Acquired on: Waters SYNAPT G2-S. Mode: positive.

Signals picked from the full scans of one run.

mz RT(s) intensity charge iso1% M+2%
253.025 1179 4.3e2 - - -
340.035 1180 4.5e2 - - -
800.201 1180 5.7e2 - - -
1025.241 1180 4.2e2 - - -
236.055 1180 7.3e2 - - -
984.229 1180 7.3e2 - - -
1098.270 1180 7.2e2 1 44 45
910.213 1180 5.6e2 - - -
230.241 1180 4.3e2 - - -
1021.237 1180 3.9e2 - - -
487.486 1180 7.2e2 - - -
242.277 1181 5.1e2 1 22 -
173.059 1181 3.8e2 - - -
710.166 1181 3.7e2 - - -
1128.276 1183 5.7e2 - - -
911.208 1183 4.8e2 - - -
71.050 1184 5.1e2 - - -
1128.249 1184 5.0e2 - - -
362.357 1185 4.3e2 - - -
442.044 1185 5.5e2 - - -
1058.253 1185 4.0e2 1 50 -
1133.265 1186 4.2e2 - - -
801.205 1187 6.0e2 1 45 -
801.213 1188 5.9e2 1 46 -
152.114 1188 5.5e2 - - -
539.140 1188 4.8e2 - - -
1131.275 1188 4.0e2 - - -
1169.282 1188 8.0e2 1 111 95
1098.263 1188 6.7e2 - - -
614.154 1189 8.0e2 - - -
450.028 1189 4.3e2 - - -
326.367 1189 3.7e2 - - -
182.186 1190 5.9e2 - - -
1098.275 1190 5.6e2 - - -
688.178 1190 5.2e2 - - -
338.038 1190 4.2e2 - - -
951.240 1190 5.4e2 - - -
1130.245 1192 6.5e2 - - -
710.173 1192 6.0e2 - - -
1172.276 1192 4.7e2 - - -
876.226 1192 8.2e2 - - -
836.198 1192 6.7e2 - - -
607.033 1192 4.9e2 - - -
252.030 1192 4.0e2 - - -
285.326 1192 3.8e2 - - -
1169.292 1193 7.7e2 - - -
337.085 1193 7.1e2 - - -
487.489 1193 5.3e2 - - -
801.209 1193 4.9e2 - - -
1132.249 1193 4.3e2 1 75 -
1173.287 1193 4.0e2 - - -
101.004 1194 3.9e2 - - -
279.127 1194 3.8e2 - - -
354.157 1194 3.8e2 - - -
1059.238 1195 4.4e2 - - -
551.606 1195 4.2e2 - - -
495.042 1195 4.9e2 - - -
910.213 1195 6.9e2 - - -
262.053 1198 8.0e2 - - -
984.232 1198 6.6e2 - - -
515.510 1199 6.0e2 - - -
1057.254 1199 7.4e2 - - -
654.218 1200 4.3e2 - - -
178.056 1201 5.3e2 - - -
347.170 1201 4.3e2 - - -
836.191 1201 5.6e2 1 74 -
1095.280 1202 7.8e2 - - -
1058.247 1202 7.5e2 1 49 -
355.057 1202 5.2e2 - - -
1173.292 1202 3.7e2 - - -
1056.231 1203 7.6e2 - - -
236.052 1203 5.9e2 - - -
152.116 1205 5.3e2 - - -
161.049 1205 5.7e2 - - -
1098.260 1205 4.7e2 - - -
182.187 1205 3.9e2 - - -
874.237 1206 7.1e2 - - -
487.487 1206 6.0e2 - - -
338.037 1206 4.5e2 - - -
799.210 1206 7.9e2 - - -
337.084 1206 7.7e2 - - -
103.020 1206 7.5e2 - - -
429.072 1206 3.7e2 - - -
984.221 1207 6.2e2 - - -
1172.297 1207 4.4e2 - - -
1173.284 1207 4.3e2 - - -
448.033 1207 7.9e2 - - -
554.034 1207 3.9e2 - - -
295.122 1207 4.3e2 - - -
876.232 1208 6.5e2 - - -
219.007 1208 4.2e2 - - -
836.209 1208 4.1e2 - - -
281.042 1209 4.2e2 - - -
415.017 1209 4.0e2 - - -
836.193 1209 6.9e2 - - -
658.035 1209 3.8e2 - - -
237.053 1210 3.7e2 - - -
1132.255 1213 7.2e2 1 35 -
1057.256 1213 7.0e2 - - -
950.251 1213 6.4e2 - - -
763.187 1213 4.0e2 1 57 -
230.241 1213 4.7e2 - - -
442.041 1213 4.4e2 - - -
689.169 1213 4.1e2 - - -
715.032 1214 4.6e2 - - -
355.054 1215 5.2e2 - - -
152.115 1216 5.8e2 - - -
550.610 1217 4.8e2 - - -
1025.254 1217 7.6e2 - - -
362.356 1217 5.4e2 - - -
104.999 1217 5.0e2 - - -
279.127 1217 3.9e2 - - -
1169.298 1217 4.8e2 - - -
297.137 1217 4.5e2 - - -
982.252 1217 3.7e2 - - -
1095.276 1219 7.8e2 1 108 -
1171.272 1219 4.6e2 - - -
984.228 1219 7.4e2 - - -
1173.284 1219 4.3e2 - - -
800.213 1220 7.4e2 - - -
875.211 1220 6.8e2 - - -
212.089 1220 5.4e2 - - -
911.214 1220 4.0e2 - - -
550.603 1220 6.8e2 - - -
688.158 1221 3.9e2 - - -
1025.264 1221 3.9e2 - - -
349.101 1221 7.8e2 - - -
876.226 1221 7.7e2 - - -
1098.271 1221 6.6e2 1 38 -
985.239 1222 4.5e2 - - -
1133.257 1222 3.8e2 - - -
607.031 1222 5.2e2 - - -
984.221 1222 4.6e2 - - -
910.224 1222 4.1e2 - - -
324.184 1222 3.8e2 - - -
800.207 1223 4.8e2 - - -
1132.243 1224 4.3e2 - - -
689.167 1227 4.3e2 - - -
614.159 1227 4.2e2 - - -
262.053 1228 5.9e2 - - -
877.221 1229 4.4e2 - - -
984.223 1230 4.7e2 - - -
836.189 1230 4.5e2 - - -
326.366 1230 3.8e2 - - -
836.200 1230 7.5e2 1 18 -
1058.235 1231 5.8e2 - - -
713.036 1231 4.9e2 - - -
1169.285 1232 7.8e2 - - -
219.008 1232 3.8e2 - - -
237.055 1232 5.9e2 - - -
393.035 1232 4.4e2 - - -
258.271 1232 4.9e2 - - -
710.173 1232 4.7e2 - - -
801.205 1233 6.8e2 - - -
951.239 1233 4.9e2 - - -
800.207 1233 4.4e2 - - -
1172.272 1233 3.8e2 - - -
1171.284 1233 8.1e2 - - -
263.099 1233 4.5e2 - - -
230.241 1233 4.3e2 - - -
265.042 1234 3.8e2 - - -
539.139 1234 5.2e2 - - -
347.170 1234 4.5e2 - - -
253.026 1234 3.9e2 - - -
340.035 1234 4.3e2 - - -
801.216 1235 4.0e2 - - -
715.030 1235 4.0e2 - - -
92.999 1236 5.0e2 - - -
1059.243 1236 3.7e2 - - -
713.033 1236 4.2e2 - - -
391.037 1236 4.2e2 - - -
242.278 1236 3.8e2 - - -
908.230 1238 5.2e2 - - -
909.203 1238 5.8e2 - - -
463.087 1238 5.1e2 - - -
487.490 1238 4.9e2 - - -
1098.278 1242 5.6e2 - - -
442.041 1242 5.0e2 - - -
281.041 1242 4.8e2 - - -
1172.295 1242 3.8e2 - - -
253.024 1243 5.7e2 - - -
443.162 1243 4.2e2 - - -
836.202 1244 7.4e2 - - -
1058.245 1244 6.3e2 - - -
324.183 1245 4.0e2 - - -
279.128 1245 3.7e2 - - -
1023.242 1246 7.5e2 - - -
763.182 1246 6.6e2 - - -
1132.257 1246 5.8e2 1 50 -
262.055 1246 5.5e2 - - -
910.216 1246 5.4e2 - - -
539.140 1246 5.1e2 - - -
950.250 1246 5.0e2 - - -
1131.274 1246 4.2e2 - - -
876.216 1247 5.9e2 - - -
503.032 1247 5.0e2 - - -
337.084 1247 6.2e2 - - -
1128.273 1247 5.4e2 - - -
614.144 1248 4.1e2 - - -
1021.271 1248 4.2e2 - - -
